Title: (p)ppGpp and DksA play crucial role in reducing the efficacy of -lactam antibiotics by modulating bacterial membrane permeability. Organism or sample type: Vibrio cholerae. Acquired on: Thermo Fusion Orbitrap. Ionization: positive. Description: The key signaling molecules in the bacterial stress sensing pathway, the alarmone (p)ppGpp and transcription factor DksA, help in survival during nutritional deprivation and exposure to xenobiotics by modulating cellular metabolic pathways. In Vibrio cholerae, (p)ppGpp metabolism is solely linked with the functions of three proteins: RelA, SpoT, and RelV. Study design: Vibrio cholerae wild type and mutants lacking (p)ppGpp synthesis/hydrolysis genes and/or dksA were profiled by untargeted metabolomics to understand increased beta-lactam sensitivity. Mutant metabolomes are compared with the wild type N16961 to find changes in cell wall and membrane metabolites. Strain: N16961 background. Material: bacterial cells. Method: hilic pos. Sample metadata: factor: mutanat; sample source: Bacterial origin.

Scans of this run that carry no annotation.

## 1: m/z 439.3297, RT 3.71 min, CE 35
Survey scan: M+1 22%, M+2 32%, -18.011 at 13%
#Ion m/z	Relative
102.0919	0.13
202.1809	1.00
307.0453	0.07

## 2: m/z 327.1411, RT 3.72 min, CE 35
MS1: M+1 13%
#Ion m/z	Relative
59.0608	1.00
137.0462	0.04

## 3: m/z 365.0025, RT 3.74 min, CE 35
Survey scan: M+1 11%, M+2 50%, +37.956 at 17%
#Ion m/z	Relative
81.9724	0.16
96.9224	1.00
159.0284	0.18
273.1920	0.16
307.0452	0.69
329.0269	0.25

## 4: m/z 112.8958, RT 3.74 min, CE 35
#Ion m/z	Relative
53.2228	0.66
64.1807	0.71
65.8866	0.87
69.7990	0.73
72.0812	1.00
93.2831	0.71
96.7650	0.71

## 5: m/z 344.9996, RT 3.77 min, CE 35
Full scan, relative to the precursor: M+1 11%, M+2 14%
#Ion m/z	Relative
66.0244	0.37
97.0981	0.37
106.0101	0.36
110.9557	0.34
112.8962	0.57
185.9056	0.33
206.2316	0.39
255.8007	0.39
339.0720	0.39
345.0016	1.00

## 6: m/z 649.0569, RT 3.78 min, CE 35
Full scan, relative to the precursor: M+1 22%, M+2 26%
#Ion m/z	Relative
89.1138	0.09
112.8963	1.00
128.8503	0.09
214.1519	0.09
307.0450	0.16
345.0010	0.35
433.3107	0.12
510.9149	0.10
617.1647	0.10
617.2198	0.10

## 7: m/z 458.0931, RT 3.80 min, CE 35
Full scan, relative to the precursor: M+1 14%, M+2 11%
#Ion m/z	Relative
57.9070	0.09
123.9698	0.10
130.1497	0.09
147.1651	0.10
190.0133	1.00
307.0449	0.46
418.8281	0.11

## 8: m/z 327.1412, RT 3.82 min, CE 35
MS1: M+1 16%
#Ion m/z	Relative
59.0607	1.00
159.0936	0.05
193.1032	0.06
195.1271	0.05
237.1253	0.07
243.0272	0.06
291.2307	0.07
296.8051	0.05
308.3074	0.05
321.9457	0.05

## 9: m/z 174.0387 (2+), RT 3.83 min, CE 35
#Ion m/z	Relative
57.7072	0.06
62.7373	0.06
100.0762	1.00
103.5974	0.06
106.7449	0.06
114.8000	0.06
126.6071	0.05
152.7801	0.06
174.0394	0.31
276.9092	0.06

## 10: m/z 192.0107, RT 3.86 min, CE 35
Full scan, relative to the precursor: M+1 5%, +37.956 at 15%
#Ion m/z	Relative
54.3037	0.64
56.4738	0.72
66.8097	1.00
69.6513	0.93
90.5359	0.74
113.4010	0.66
116.1361	0.92

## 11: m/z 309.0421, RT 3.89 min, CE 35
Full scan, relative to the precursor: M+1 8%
#Ion m/z	Relative
57.0337	0.67
59.0495	1.00
72.0224	0.36
72.9700	0.46
232.9417	0.42
289.2572	0.38

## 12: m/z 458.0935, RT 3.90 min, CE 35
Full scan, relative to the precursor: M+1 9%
#Ion m/z	Relative
83.9517	0.25
149.9689	0.25
149.9779	0.37
149.9938	0.45
150.0015	0.28
150.0099	0.23
153.0773	0.28
190.0133	1.00
307.0461	0.25
430.9971	0.23

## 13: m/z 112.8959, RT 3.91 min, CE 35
#Ion m/z	Relative
72.9558	0.44
91.8738	0.49
95.0245	0.85
112.8961	1.00

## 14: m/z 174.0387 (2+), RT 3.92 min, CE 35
#Ion m/z	Relative
50.9790	0.06
72.0447	0.06
100.0762	1.00
132.1410	0.07
156.1502	0.08
157.1341	0.11
174.0389	0.17
179.9964	0.06
257.9496	0.06
290.6488	0.07

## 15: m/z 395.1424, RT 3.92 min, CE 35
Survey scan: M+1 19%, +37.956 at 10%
#Ion m/z	Relative
112.0511	1.00
112.8963	0.20
244.0935	0.07
377.2644	0.08

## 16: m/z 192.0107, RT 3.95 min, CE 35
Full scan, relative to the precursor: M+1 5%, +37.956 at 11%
#Ion m/z	Relative
55.3660	0.55
62.8093	0.57
71.1622	0.63
75.4394	0.60
86.1540	0.59
88.1378	0.67
91.0546	0.96
97.4046	0.55
138.6615	0.61
173.5344	1.00

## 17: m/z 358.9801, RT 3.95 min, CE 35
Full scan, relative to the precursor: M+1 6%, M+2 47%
#Ion m/z	Relative
59.9906	0.12
81.8780	0.09
88.0220	0.63
116.0534	1.00
229.9745	0.13
276.0831	0.11
316.2290	0.09
316.8596	0.10
344.2065	0.10
358.9808	0.63

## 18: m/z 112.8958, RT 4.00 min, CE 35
#Ion m/z	Relative
50.9515	0.37
95.0244	1.00
96.8603	0.41
112.8961	0.78

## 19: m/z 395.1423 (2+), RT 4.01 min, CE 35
#Ion m/z	Relative
112.0511	1.00
112.8963	0.24
244.0940	0.15
377.2642	0.18
378.2675	0.08

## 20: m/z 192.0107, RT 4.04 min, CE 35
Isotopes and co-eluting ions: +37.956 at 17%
#Ion m/z	Relative
91.0546	0.77
106.8942	0.72
110.0300	0.69
120.9601	1.00
135.1539	0.78
175.1291	0.80

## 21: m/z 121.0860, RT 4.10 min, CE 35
#Ion m/z	Relative
80.0498	0.76
104.0580	1.00
107.0315	0.49
121.0843	0.81

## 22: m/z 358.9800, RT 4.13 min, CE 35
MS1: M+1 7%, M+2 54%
#Ion m/z	Relative
88.0221	0.49
99.1215	0.12
104.8975	0.10
114.8940	0.10
116.0534	1.00
136.0213	0.09
229.9736	0.20
276.0838	0.20
358.9818	0.62

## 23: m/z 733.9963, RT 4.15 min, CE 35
#Ion m/z	Relative
91.1147	0.50
112.8961	1.00
144.1704	0.51
309.7818	0.55
338.9684	0.51
387.2436	0.63
420.9030	0.57
485.1749	0.53
626.4908	0.63
663.3740	0.59

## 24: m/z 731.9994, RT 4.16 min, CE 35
#Ion m/z	Relative
112.8960	0.72
174.1189	0.73
230.9448	0.65
384.9969	0.76
617.2033	1.00

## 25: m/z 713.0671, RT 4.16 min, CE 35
#Ion m/z	Relative
78.0657	0.94
120.8799	0.85
183.2103	0.93
198.9297	0.89
227.2064	0.95
245.1368	0.99
269.8881	0.98
272.1788	1.00
314.9073	0.94
331.1716	0.93

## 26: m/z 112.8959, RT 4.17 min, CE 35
#Ion m/z	Relative
65.9721	0.28
95.0243	1.00
112.8962	0.83

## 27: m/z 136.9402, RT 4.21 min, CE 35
#Ion m/z	Relative
55.0293	0.36
81.0703	0.30
82.0402	0.41
92.0246	0.37
94.0403	0.71
110.0352	0.89
119.0355	1.00

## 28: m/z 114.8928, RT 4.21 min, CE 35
#Ion m/z	Relative
55.0545	0.37
69.0703	1.00
79.0548	0.84
96.0812	0.45
114.8936	0.23

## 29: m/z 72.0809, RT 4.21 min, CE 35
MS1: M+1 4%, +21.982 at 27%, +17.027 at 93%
#Ion m/z	Relative
58.5827	0.14
68.6813	0.16
72.0813	1.00

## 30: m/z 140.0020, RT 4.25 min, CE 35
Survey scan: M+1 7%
#Ion m/z	Relative
69.0337	1.00
81.0185	0.44
93.0452	0.63
94.0484	0.48
121.0402	0.59

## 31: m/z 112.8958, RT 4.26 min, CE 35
#Ion m/z	Relative
95.0244	1.00
112.8961	0.76

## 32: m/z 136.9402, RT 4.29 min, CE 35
#Ion m/z	Relative
61.9731	0.43
81.0702	0.76
94.0404	0.95
110.0353	0.88
119.0359	1.00

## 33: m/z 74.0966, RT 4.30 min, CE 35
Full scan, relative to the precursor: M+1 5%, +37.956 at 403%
#Ion m/z	Relative
50.8448	0.09
54.3320	0.09
55.5522	0.08
68.5239	0.10
68.6096	0.10
70.8503	0.09
74.0968	1.00

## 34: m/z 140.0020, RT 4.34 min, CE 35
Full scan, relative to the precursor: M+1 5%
#Ion m/z	Relative
50.9306	0.81
53.9705	0.88
57.7505	0.87
85.0550	0.85
91.4850	0.94
95.7367	0.89
105.5311	1.00
124.4458	0.91
128.3649	0.79

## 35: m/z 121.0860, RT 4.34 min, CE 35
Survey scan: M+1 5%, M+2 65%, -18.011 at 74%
#Ion m/z	Relative
57.0346	0.33
61.9147	0.34
104.0581	0.64
116.8840	0.35
121.0844	1.00

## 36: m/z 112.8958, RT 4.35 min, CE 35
#Ion m/z	Relative
73.9137	0.44
95.0243	0.96
112.8961	1.00

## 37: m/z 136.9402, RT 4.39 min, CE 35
#Ion m/z	Relative
54.0014	0.34
79.0404	0.37
81.0703	0.61
84.9021	0.35
91.9027	0.31
94.0404	0.71
110.0352	0.95
119.0358	1.00
135.1431	0.38

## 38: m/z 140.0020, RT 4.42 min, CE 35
#Ion m/z	Relative
56.8010	0.92
62.4962	0.80
69.0339	0.93
74.8361	0.84
90.9474	0.76
91.5659	0.85
113.4632	0.84
132.5724	1.00

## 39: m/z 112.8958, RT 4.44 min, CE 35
#Ion m/z	Relative
53.0423	0.38
53.9091	0.42
70.9724	0.42
72.0811	0.63
95.9073	0.47
112.8960	1.00

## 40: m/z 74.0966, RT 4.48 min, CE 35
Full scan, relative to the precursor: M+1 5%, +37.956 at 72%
#Ion m/z	Relative
62.7551	0.08
74.0969	1.00

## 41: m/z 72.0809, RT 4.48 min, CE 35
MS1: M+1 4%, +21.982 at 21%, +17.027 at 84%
#Ion m/z	Relative
67.6660	0.07
72.0812	1.00

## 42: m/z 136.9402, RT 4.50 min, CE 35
#Ion m/z	Relative
72.8957	0.33
116.9015	0.33
119.0358	1.00

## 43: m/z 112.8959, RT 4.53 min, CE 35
#Ion m/z	Relative
60.0280	0.44
72.0809	0.46
112.8960	1.00

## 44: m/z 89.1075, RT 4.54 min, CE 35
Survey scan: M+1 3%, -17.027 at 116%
#Ion m/z	Relative
72.0812	1.00

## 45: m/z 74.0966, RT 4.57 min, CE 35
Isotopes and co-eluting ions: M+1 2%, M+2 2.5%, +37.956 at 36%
#Ion m/z	Relative
54.1908	0.08
74.0969	1.00

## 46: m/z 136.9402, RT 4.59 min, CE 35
#Ion m/z	Relative
66.9788	0.55
81.0701	1.00

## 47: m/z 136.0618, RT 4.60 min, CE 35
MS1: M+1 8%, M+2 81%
#Ion m/z	Relative
119.0354	0.15
136.0624	1.00

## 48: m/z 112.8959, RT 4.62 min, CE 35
#Ion m/z	Relative
65.9117	0.83
72.0812	1.00
87.9769	0.96
95.0245	0.95

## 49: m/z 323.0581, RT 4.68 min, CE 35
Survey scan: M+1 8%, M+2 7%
#Ion m/z	Relative
89.0599	0.20
151.9638	0.11
190.0134	0.20
290.2523	0.12
323.0595	1.00

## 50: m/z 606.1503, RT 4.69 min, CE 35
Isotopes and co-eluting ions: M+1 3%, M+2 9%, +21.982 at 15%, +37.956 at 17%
#Ion m/z	Relative
322.0562	1.00
323.0594	0.54

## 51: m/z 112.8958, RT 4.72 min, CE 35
#Ion m/z	Relative
52.4596	0.46
72.0811	1.00
75.2131	0.46
76.3454	0.43
79.1922	0.47
82.5126	0.48

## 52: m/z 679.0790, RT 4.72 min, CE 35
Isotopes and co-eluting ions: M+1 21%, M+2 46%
#Ion m/z	Relative
112.8962	0.41
322.0559	0.37
360.0121	1.00

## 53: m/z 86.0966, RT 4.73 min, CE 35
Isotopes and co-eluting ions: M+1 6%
#Ion m/z	Relative
66.5243	0.85
86.0967	1.00

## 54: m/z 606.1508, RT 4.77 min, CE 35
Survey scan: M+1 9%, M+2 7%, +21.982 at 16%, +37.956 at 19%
#Ion m/z	Relative
190.0132	0.05
322.0562	1.00
323.0595	0.55

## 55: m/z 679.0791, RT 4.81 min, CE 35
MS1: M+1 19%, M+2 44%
#Ion m/z	Relative
112.8963	0.41
322.0562	0.31
360.0122	1.00

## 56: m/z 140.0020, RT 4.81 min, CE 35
#Ion m/z	Relative
51.9488	0.74
69.0339	1.00
81.0729	0.85
100.0785	0.76
125.0163	0.77

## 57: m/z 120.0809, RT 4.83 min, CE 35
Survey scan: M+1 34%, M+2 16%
#Ion m/z	Relative
52.9072	0.17
77.0389	0.20
102.9643	0.17
103.0545	0.79
120.0812	1.00

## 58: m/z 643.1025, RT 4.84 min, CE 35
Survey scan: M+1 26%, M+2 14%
#Ion m/z	Relative
227.9692	0.07
360.0121	1.00

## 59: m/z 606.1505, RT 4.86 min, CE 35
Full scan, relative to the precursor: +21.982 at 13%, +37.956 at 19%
#Ion m/z	Relative
190.0130	0.05
322.0561	1.00
323.0596	0.61

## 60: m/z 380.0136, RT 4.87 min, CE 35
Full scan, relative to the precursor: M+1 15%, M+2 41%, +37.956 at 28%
#Ion m/z	Relative
96.9224	0.19
174.0383	0.11
177.8690	0.10
211.9953	0.12
322.0564	1.00
344.0372	0.30

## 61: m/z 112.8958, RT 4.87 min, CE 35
#Ion m/z	Relative
52.7426	0.73
65.5551	0.80
72.0811	1.00
87.5005	0.77
101.4669	0.82

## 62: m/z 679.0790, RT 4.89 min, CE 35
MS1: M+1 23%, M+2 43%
#Ion m/z	Relative
112.8963	0.41
322.0562	0.33
360.0121	1.00

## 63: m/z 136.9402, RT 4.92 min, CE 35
#Ion m/z	Relative
55.9502	0.85
80.9829	0.81
81.0702	1.00
125.0769	0.86

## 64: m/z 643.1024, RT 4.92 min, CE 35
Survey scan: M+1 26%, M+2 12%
#Ion m/z	Relative
227.9693	0.07
360.0121	1.00

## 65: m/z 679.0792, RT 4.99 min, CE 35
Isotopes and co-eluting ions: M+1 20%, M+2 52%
#Ion m/z	Relative
112.8963	0.48
322.0562	0.34
360.0123	1.00

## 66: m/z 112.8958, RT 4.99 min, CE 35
#Ion m/z	Relative
60.1054	0.37
72.0811	1.00
87.5508	0.47

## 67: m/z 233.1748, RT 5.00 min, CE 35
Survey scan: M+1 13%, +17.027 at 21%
#Ion m/z	Relative
57.0339	1.00
59.0494	0.32
74.0790	0.08
86.0969	0.12

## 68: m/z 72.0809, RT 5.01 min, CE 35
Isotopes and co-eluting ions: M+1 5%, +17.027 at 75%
#Ion m/z	Relative
53.6056	0.03
53.7902	0.03
55.4167	0.03
55.7184	0.03
62.0934	0.03
72.0812	1.00

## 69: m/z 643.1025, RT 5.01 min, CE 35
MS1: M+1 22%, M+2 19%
#Ion m/z	Relative
152.0571	0.05
360.0121	1.00
617.1866	0.05

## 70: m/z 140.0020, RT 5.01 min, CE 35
#Ion m/z	Relative
65.8194	0.15
69.0339	0.17
77.3441	0.15
89.9676	0.13
98.5088	0.13
98.9848	1.00
100.3558	0.13
100.7554	0.12
112.7370	0.13
125.3941	0.14

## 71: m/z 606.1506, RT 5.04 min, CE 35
#Ion m/z	Relative
114.8938	0.05
189.9501	0.04
230.9237	0.22
322.0562	0.70
322.9502	0.07
322.9709	1.00
323.0590	0.38
338.7507	0.04
444.3556	0.04
519.2280	0.04

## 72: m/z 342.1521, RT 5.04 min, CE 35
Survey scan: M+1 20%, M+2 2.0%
#Ion m/z	Relative
59.0608	1.00
77.8211	0.04
101.8372	0.04
152.0574	0.70
173.5350	0.12
193.7501	0.05
284.1006	0.06

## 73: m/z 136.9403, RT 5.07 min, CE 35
#Ion m/z	Relative
58.0722	0.29
66.9190	0.30
92.1159	0.29
94.0403	0.87
110.0353	0.89
119.0353	1.00
129.0271	0.34

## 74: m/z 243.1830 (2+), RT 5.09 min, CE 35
#Ion m/z	Relative
58.0655	1.00
62.0604	0.26
81.0704	0.29
102.0918	0.60
123.1174	0.33
142.5972	0.39
145.0501	0.35
193.1392	0.27
243.1839	0.87
302.1974	0.24

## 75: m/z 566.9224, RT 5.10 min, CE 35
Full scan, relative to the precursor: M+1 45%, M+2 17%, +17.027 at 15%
#Ion m/z	Relative
66.0310	0.12
111.0570	0.13
152.0572	1.00
338.2466	0.13
396.4878	0.12
464.1229	0.12
508.6805	0.14

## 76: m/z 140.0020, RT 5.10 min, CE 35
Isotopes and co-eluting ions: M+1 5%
#Ion m/z	Relative
53.9657	0.47
71.0109	0.43
74.0968	0.46
98.9846	1.00

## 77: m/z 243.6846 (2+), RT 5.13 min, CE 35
#Ion m/z	Relative
58.0655	1.00
62.0605	0.30
81.0704	0.31
102.0918	0.69
123.1175	0.33
142.5970	0.36
145.0501	0.37
243.6853	0.21
302.1973	0.29
346.2241	0.23

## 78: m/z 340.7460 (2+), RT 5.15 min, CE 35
#Ion m/z	Relative
58.0655	0.70
81.0703	0.15
84.0812	0.13
123.1174	0.21
140.1439	0.16
145.0503	0.09
202.1082	0.29
212.1649	0.07
340.7472	1.00
541.3506	0.15

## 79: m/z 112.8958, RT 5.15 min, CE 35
#Ion m/z	Relative
51.3242	0.34
54.7081	0.38
55.2093	0.41
59.7550	0.35
61.0599	0.41
64.6190	0.38
66.2106	0.38
72.0812	1.00
97.7458	0.49

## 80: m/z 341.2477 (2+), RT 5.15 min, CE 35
#Ion m/z	Relative
58.0655	1.00
81.0703	0.20
84.0813	0.15
123.1174	0.31
140.1440	0.27
145.0502	0.15
202.1082	0.44
212.1651	0.09
341.2485	0.74
541.3502	0.19

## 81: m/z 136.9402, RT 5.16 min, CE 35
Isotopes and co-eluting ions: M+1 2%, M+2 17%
#Ion m/z	Relative
84.9710	0.30
94.0403	0.38
110.0352	0.42
119.0355	1.00

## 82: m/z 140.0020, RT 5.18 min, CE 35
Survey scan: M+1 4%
#Ion m/z	Relative
57.9505	0.68
69.0338	1.00
108.0732	0.75
130.9766	0.74

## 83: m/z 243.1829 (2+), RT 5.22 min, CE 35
#Ion m/z	Relative
58.0655	0.67
81.0700	0.47
81.8573	0.36
102.0917	1.00
173.5476	0.77
218.3438	0.37
243.1838	0.86
279.9628	0.43
302.1970	0.44
359.6378	0.38

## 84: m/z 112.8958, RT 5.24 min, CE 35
#Ion m/z	Relative
72.0811	1.00
92.9566	0.42
112.8960	0.72

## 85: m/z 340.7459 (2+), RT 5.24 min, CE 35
#Ion m/z	Relative
58.0654	0.46
112.8961	0.58
114.8935	0.41
123.1172	0.44
228.2707	0.21
251.7267	0.23
340.7464	1.00
443.7758	0.23
457.9199	0.25
551.9548	0.25

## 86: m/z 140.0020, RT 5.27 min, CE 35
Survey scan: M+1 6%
#Ion m/z	Relative
66.0498	0.80
74.0967	1.00
79.8982	0.72
128.0018	0.82

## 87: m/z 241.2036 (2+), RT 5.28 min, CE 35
#Ion m/z	Relative
58.0655	1.00
81.0704	0.21
84.0811	0.06
98.9759	0.23
116.9864	0.06
123.1174	0.23
140.1437	0.07
241.2043	0.23
342.2652	0.40
343.2687	0.06

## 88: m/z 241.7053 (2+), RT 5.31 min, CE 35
#Ion m/z	Relative
58.0655	1.00
81.0703	0.22
98.9759	0.33
116.9862	0.09
123.1174	0.22
140.1438	0.07
177.0075	0.06
241.7062	0.07
342.2651	0.30
343.2686	0.09

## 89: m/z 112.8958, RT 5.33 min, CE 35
#Ion m/z	Relative
72.0810	1.00
97.9103	0.28
112.8962	0.54

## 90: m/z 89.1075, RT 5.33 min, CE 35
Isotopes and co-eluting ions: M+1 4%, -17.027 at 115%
#Ion m/z	Relative
72.0813	1.00

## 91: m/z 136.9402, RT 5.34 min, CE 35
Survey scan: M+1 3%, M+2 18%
#Ion m/z	Relative
61.0508	0.45
81.0703	0.63
88.9258	0.44
92.0249	0.44
119.0356	1.00

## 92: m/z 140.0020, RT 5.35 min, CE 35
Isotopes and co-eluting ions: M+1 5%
#Ion m/z	Relative
50.6679	0.92
52.5677	0.96
54.9794	0.85
56.5170	0.94
60.2292	0.87
69.0338	1.00
70.3996	0.91
83.8500	1.00
121.4158	1.00

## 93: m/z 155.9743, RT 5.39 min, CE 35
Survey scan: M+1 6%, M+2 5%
#Ion m/z	Relative
59.0607	0.33
95.0608	0.56
114.0918	1.00
143.8909	0.26

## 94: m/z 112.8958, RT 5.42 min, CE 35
#Ion m/z	Relative
55.0547	0.14
72.0812	1.00
112.8961	0.24

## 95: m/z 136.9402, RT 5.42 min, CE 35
#Ion m/z	Relative
81.0702	0.79
109.0112	0.68
119.0358	1.00

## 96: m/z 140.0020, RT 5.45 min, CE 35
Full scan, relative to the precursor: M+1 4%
#Ion m/z	Relative
53.4618	0.69
69.0337	1.00
75.7819	0.79
92.6966	0.74
120.7766	0.69

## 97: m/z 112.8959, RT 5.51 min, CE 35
#Ion m/z	Relative
67.0737	0.12
72.0812	1.00
112.8962	0.28

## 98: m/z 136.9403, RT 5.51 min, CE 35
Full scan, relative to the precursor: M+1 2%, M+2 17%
#Ion m/z	Relative
81.0703	0.45
91.0546	1.00
110.0353	0.46
119.0357	0.63

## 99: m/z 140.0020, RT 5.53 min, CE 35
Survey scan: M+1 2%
#Ion m/z	Relative
69.0338	0.96
72.1054	0.85
75.9707	0.90
89.0725	1.00

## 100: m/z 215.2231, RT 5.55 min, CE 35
#Ion m/z	Relative
70.0656	1.00
84.0813	0.51
112.1124	0.07
116.0710	0.05
127.1233	0.07
129.1390	0.05
141.1391	0.08
173.5351	0.09
215.2236	0.11
